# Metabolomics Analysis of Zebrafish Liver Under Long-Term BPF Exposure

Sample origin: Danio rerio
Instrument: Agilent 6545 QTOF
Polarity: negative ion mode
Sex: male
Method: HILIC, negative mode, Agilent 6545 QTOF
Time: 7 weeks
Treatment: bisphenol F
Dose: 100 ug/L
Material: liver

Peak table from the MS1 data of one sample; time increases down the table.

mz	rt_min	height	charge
957.0	0.56	3.2e2	-
343.1	0.67	2.5e2	-
256.2	0.69	3.2e2	-
154.9	0.74	2.7e2	-
460.2	0.96	3.3e2	-
346.2	1.01	3.2e2	-
714.5	1.07	3.1e2	-
916.6	1.09	3.1e2	-
85.0	1.27	3.2e2	-
173.0	1.34	3.1e2	-
229.1	1.35	3.3e2	-
485.1	1.44	2.9e2	-
352.3	1.55	3.1e2	-
195.9	1.67	3.0e2	-
840.5	1.70	2.8e2	-
203.9	1.72	3.1e2	-
205.9	1.72	3.0e2	-
165.0	1.73	3.0e2	-
850.5	1.73	2.5e2	-
885.5	1.77	3.2e2	-
241.1	1.78	3.0e2	-
199.1	1.83	2.5e2	-
129.1	1.90	2.6e2	-
231.6	1.95	2.8e2	-
560.9	1.98	2.7e2	-
966.0	2.07	2.7e2	-
171.1	2.08	2.6e2	-
263.0	2.27	2.5e2	-
339.2	2.27	2.3e2	-
89.0	2.28	3.0e2	-
195.9	2.30	2.3e2	-
966.0	2.33	3.1e2	-
468.1	2.45	3.2e2	-
171.1	2.60	2.6e2	-
560.9	2.66	2.7e2	-
85.0	2.70	2.8e2	-
195.9	2.71	2.7e2	-
256.2	2.80	3.3e2	-
343.1	2.80	2.5e2	-
171.1	2.96	3.0e2	-
208.9	3.03	3.0e2	-
389.1	3.08	3.1e2	-
85.0	3.11	3.0e2	-
243.1	3.18	3.1e2	-
167.1	3.71	2.7e2	-
157.1	3.72	3.1e2	-
232.9	3.77	2.5e2	-
338.0	3.86	2.8e2	-
966.0	4.04	2.9e2	-
173.0	4.04	2.6e2	-
317.0	4.27	3.1e2	-
562.1	4.27	3.1e2	-
105.9	4.29	2.6e2	-
154.9	4.39	2.6e2	-
315.0	4.49	2.7e2	-
143.1	4.59	3.0e2	-
330.9	4.62	3.2e2	-
81.0	4.67	3.2e2	-
336.9	4.67	3.0e2	-
101.1	4.69	3.0e2	-
132.9	4.79	3.2e2	-
93.0	4.82	2.7e2	-
292.1	4.98	3.2e2	-
229.1	4.98	2.8e2	-
187.1	5.03	2.8e2	-
88.0	5.07	3.2e2	-
105.9	5.12	2.4e2	-
325.2	5.13	2.4e2	-
92.0	5.17	3.1e2	-
87.0	5.20	3.0e2	-
336.9	5.20	2.9e2	-
105.9	5.27	2.9e2	-
116.0	5.30	3.1e2	-
185.0	5.42	2.9e2	-
123.9	5.60	3.3e2	-
85.0	5.63	3.0e2	-
225.1	5.68	3.0e2	-
242.1	5.70	3.1e2	-
101.1	5.70	2.8e2	-
173.1	5.75	3.2e2	-
130.0	5.75	3.1e2	-
135.0	5.75	2.7e2	-
208.9	5.78	2.8e2	-
239.0	5.80	2.7e2	-
187.1	5.80	2.5e2	-
160.1	5.81	2.9e2	-
201.0	5.85	3.2e2	-
242.1	5.93	3.1e2	-
121.0	6.14	3.3e2	-
143.1	6.16	3.2e2	-
101.1	6.21	2.9e2	-
87.0	6.23	2.9e2	-
165.0	6.24	3.1e2	-
81.0	6.36	2.8e2	-
157.1	6.44	2.7e2	-
171.0	6.49	2.9e2	-
237.1	6.53	2.6e2	-
171.0	6.68	2.4e2	-
101.1	6.87	2.6e2	-
157.1	7.12	3.2e2	-
232.9	7.14	3.2e2	-
143.1	7.14	3.2e2	-
81.0	7.16	2.5e2	-
121.0	7.47	2.6e2	-
252.9	7.49	2.9e2	-
196.9	7.52	2.6e2	-
140.0	7.54	3.0e2	-
143.1	7.54	2.7e2	-
115.1	7.65	3.2e2	-
155.0	7.94	3.3e2	-
171.0	7.95	3.0e2	-
528.0	8.08	3.2e2	-
272.9	8.12	2.6e2	-
101.1	8.15	2.5e2	-
348.9	8.17	3.2e2	-
157.1	8.18	3.2e2	-
115.1	8.35	3.1e2	-
85.0	8.38	2.7e2	-
263.0	8.40	3.2e2	-
87.0	8.42	2.9e2	-
166.1	8.50	3.2e2	-
115.1	9.01	3.2e2	-
115.1	9.28	3.1e2	-
143.1	9.58	3.0e2	-
560.9	9.58	2.8e2	-
87.0	9.59	2.5e2	-
157.1	9.71	2.6e2	-
115.1	9.73	3.1e2	-
107.9	9.73	2.4e2	-
166.1	9.94	3.0e2	-
154.9	9.94	2.9e2	-
115.1	10.04	3.1e2	-
560.9	10.09	2.8e2	-
97.0	10.22	3.0e2	-
293.2	10.54	3.1e2	-
115.1	10.67	2.5e2	-
293.2	10.72	3.0e2	-
560.9	10.80	2.9e2	-
115.1	11.02	2.8e2	-
115.1	11.28	3.2e2	-
96.0	11.28	3.0e2	-
293.2	11.43	2.9e2	-
107.9	11.47	2.9e2	-
96.0	11.57	2.9e2	-
115.1	11.73	2.7e2	-
234.9	11.96	2.8e2	-
133.0	12.00	3.2e2	-
234.9	12.26	3.0e2	-
250.0	12.26	2.7e2	-
115.1	12.31	3.2e2	-
107.9	12.40	2.5e2	-
77.0	12.41	3.0e2	-
133.0	12.68	3.0e2	-
234.9	12.76	3.1e2	-
133.0	13.26	3.0e2	-
293.2	13.31	2.9e2	-
89.0	13.42	2.8e2	-
123.9	14.88	2.6e2	-
283.3	15.28	2.8e2	-
293.2	15.31	2.4e2	-
123.9	15.40	3.1e2	-
283.3	15.53	2.7e2	-
123.9	15.83	2.5e2	-
85.0	16.01	2.8e2	-
85.0	16.24	2.8e2	-
265.0	16.33	2.8e2	-
415.0	16.36	3.0e2	-
415.0	16.71	3.0e2	-
183.0	17.13	2.8e2	-
415.0	17.16	2.3e2	-
325.0	17.21	3.1e2	-
95.0	17.41	3.0e2	-
325.0	17.98	3.1e2	-
957.0	18.21	2.5e2	-
85.0	18.46	3.1e2	-
957.0	18.48	2.4e2	-
265.0	18.75	2.7e2	-
957.0	18.76	2.7e2	-
183.0	18.80	2.8e2	-
95.0	18.85	3.0e2	-
325.0	18.86	3.1e2	-
957.0	19.21	2.9e2	-
85.0	19.26	2.9e2	-
265.0	19.28	3.0e2	-
183.0	19.28	3.0e2	-
957.0	19.43	2.7e2	-
129.0	19.55	3.2e2	-
495.0	19.58	2.9e2	-
325.0	19.83	2.6e2	-
957.0	19.83	2.5e2	-
183.0	19.86	3.1e2	-
265.0	20.08	2.7e2	-
85.0	20.11	3.2e2	-
246.0	20.21	2.8e2	-
495.0	20.46	3.2e2	-
491.0	20.50	2.8e2	-
957.0	20.66	2.9e2	-
495.0	21.17	3.0e2	-
183.0	21.18	2.3e2	-
491.0	21.23	2.9e2	-
183.0	21.32	2.7e2	-
265.0	21.70	2.4e2	-
495.0	21.97	3.3e2	-
957.0	22.08	2.6e2	-
129.0	22.12	3.2e2	-
325.0	22.23	3.0e2	-
957.0	22.23	2.4e2	-
495.0	22.40	2.7e2	-
183.0	22.43	3.0e2	-
196.0	22.45	3.1e2	-
957.0	22.65	2.8e2	-
415.0	22.67	2.8e2	-
325.0	22.78	3.2e2	-
95.0	22.82	3.0e2	-
957.0	22.93	2.5e2	-
95.0	23.15	3.0e2	-
196.0	23.30	3.1e2	-
85.0	23.48	2.8e2	-
325.0	23.67	3.2e2	-
957.0	23.77	2.8e2	-
495.0	23.78	2.8e2	-
129.0	23.78	2.6e2	-
